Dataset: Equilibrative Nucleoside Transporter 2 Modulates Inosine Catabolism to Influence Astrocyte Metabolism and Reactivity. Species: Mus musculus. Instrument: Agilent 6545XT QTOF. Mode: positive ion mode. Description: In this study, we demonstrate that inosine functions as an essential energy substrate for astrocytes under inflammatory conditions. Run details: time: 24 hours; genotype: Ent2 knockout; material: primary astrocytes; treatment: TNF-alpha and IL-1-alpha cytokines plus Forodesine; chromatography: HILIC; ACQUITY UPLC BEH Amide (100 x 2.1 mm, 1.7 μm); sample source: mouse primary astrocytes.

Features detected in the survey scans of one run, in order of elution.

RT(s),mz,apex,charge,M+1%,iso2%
75,389.911,4.3e2,-,-,-
75,248.051,4.2e2,-,-,-
75,127.112,3.9e2,-,-,-
75,166.122,3.4e2,-,-,-
75,237.148,2.9e2,-,-,-
76,74.096,1.3e3,-,-,-
76,106.066,1.3e3,-,-,-
76,154.123,1.1e3,-,-,-
76,212.143,1.1e3,-,-,-
76,134.096,1.0e3,-,-,-
76,176.875,8.8e2,-,-,-
76,139.075,8.3e2,-,-,-
76,372.140,7.6e2,-,-,-
76,55.054,6.7e2,-,-,-
76,124.111,6.2e2,-,-,-
76,159.059,5.7e2,-,-,-
76,118.978,5.5e2,-,-,-
76,155.070,4.8e2,-,-,-
76,84.003,4.6e2,-,-,-
76,180.102,4.6e2,-,-,-
76,208.169,4.2e2,-,-,-
76,141.066,3.8e2,-,-,-
76,204.139,3.4e2,-,-,-
76,144.081,3.3e2,-,-,-
76,139.051,3.2e2,-,-,-
76,251.126,2.7e2,-,-,-
76,101.071,1.5e3,-,-,-
76,152.107,1.4e3,-,-,-
76,102.037,1.2e3,-,-,-
76,237.195,1.1e3,-,-,-
76,95.086,1.1e3,-,-,-
76,167.107,1.0e3,-,-,-
76,198.148,9.7e2,-,-,-
76,90.037,9.2e2,-,-,-
76,114.091,8.6e2,-,-,-
76,128.107,8.6e2,-,-,-
76,169.086,8.4e2,-,-,-
76,178.122,7.3e2,-,-,-
76,182.153,6.9e2,-,-,-
76,102.128,6.9e2,-,-,-
76,109.076,6.5e2,-,-,-
76,140.107,6.2e2,-,-,-
76,96.080,5.9e2,-,-,-
76,124.025,5.8e2,-,-,-
76,181.123,5.7e2,-,-,-
76,226.158,5.4e2,-,-,-
76,94.065,5.4e2,-,-,-
76,180.138,5.1e2,-,-,-
76,205.134,4.8e2,-,-,-
76,329.157,4.6e2,-,-,-
76,168.137,4.3e2,-,-,-
76,147.092,3.6e2,-,-,-
76,184.132,2.8e2,-,-,-
77,113.060,9.2e2,-,-,-
77,170.117,8.6e2,-,-,-
77,183.101,5.9e2,-,-,-
77,126.091,4.5e2,-,-,-
77,95.060,1.4e3,-,-,-
77,198.125,1.4e3,-,-,-
77,153.138,1.3e3,-,-,-
77,244.165,9.5e2,-,-,-
77,281.160,8.2e2,-,-,-
77,531.325,8.2e2,-,-,-
77,112.076,7.5e2,-,-,-
77,289.012,7.4e2,-,-,-
77,249.135,7.0e2,-,-,-
77,131.083,6.8e2,-,-,-
77,230.013,6.7e2,-,-,-
77,141.091,6.0e2,-,-,-
77,291.145,5.3e2,-,-,-
77,113.107,4.7e2,-,-,-
77,135.081,4.2e2,-,-,-
77,171.988,3.7e2,-,-,-
78,287.153,1.6e3,-,-,-
78,467.300,1.6e3,2,44,-
78,401.262,1.5e3,-,-,-
78,131.027,1.5e3,-,-,-
78,374.220,1.5e3,-,-,-
78,465.285,1.5e3,-,-,-
78,74.060,1.4e3,-,-,-
78,147.988,1.4e3,-,-,-
78,304.299,1.4e3,-,-,-
78,343.295,1.3e3,-,-,-
78,197.074,1.3e3,-,-,-
78,524.274,1.3e3,-,-,-
78,487.298,1.3e3,-,-,-
78,530.323,1.3e3,-,-,-
78,379.248,1.2e3,-,-,-
78,159.082,1.2e3,-,-,-
78,100.113,1.2e3,-,-,-
78,511.326,1.1e3,-,-,-
78,509.312,1.1e3,-,-,-
78,87.044,1.0e3,-,-,-
78,461.132,1.0e3,-,-,-
78,233.078,9.8e2,-,-,-
78,96.044,9.4e2,-,-,-
78,533.339,9.4e2,-,-,-
78,285.227,8.6e2,-,-,-
78,127.086,8.2e2,-,-,-
78,283.949,7.8e2,-,-,-
